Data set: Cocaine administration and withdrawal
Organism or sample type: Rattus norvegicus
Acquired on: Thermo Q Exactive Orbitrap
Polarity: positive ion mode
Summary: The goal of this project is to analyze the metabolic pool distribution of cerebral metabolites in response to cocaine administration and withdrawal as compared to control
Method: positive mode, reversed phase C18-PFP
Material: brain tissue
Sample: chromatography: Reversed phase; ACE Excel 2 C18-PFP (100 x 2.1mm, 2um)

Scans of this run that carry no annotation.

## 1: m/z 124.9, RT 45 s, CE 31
97.2;100, 107.1;78, 96.2;62, 106.4;42, 82.2;32, 69.1;27, 81.2;26, 98.1;23, 68.2;18, 83.1;15

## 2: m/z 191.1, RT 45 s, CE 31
93.1;100, 99.1;11, 75.1;7, 57.2;2

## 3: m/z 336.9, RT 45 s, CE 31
116.1;100, 222.0;41, 204.1;5, 262.0;3

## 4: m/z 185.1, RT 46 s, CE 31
93.0;100, 86.1;35, 167.1;31, 110.1;18, 125.1;12, 166.1;12, 139.2;11, 157.2;7, 75.1;5, 138.1;5

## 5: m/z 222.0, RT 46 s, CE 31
204.0;100

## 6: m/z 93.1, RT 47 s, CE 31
75.2;100, 57.2;8

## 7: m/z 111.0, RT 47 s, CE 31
83.1;100, 93.1;63, 69.2;34, 68.3;17, 67.2;12, 101.1;12, 82.2;11, 55.1;9, 111.2;8, 65.2;3

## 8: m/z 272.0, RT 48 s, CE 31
254.9;100, 93.1;6

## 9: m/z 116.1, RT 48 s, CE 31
70.1;100

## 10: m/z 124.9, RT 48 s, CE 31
107.2;100, 97.0;86, 81.2;47, 69.1;30, 125.1;22, 82.2;19, 108.1;17, 79.1;17, 68.2;15, 83.2;14

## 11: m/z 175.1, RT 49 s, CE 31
112.1;100, 129.0;80, 157.1;27, 70.2;4, 158.1;3, 115.2;3, 116.2;2

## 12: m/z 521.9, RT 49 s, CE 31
486.6;100, 324.9;70, 485.9;21, 504.6;9, 342.9;8
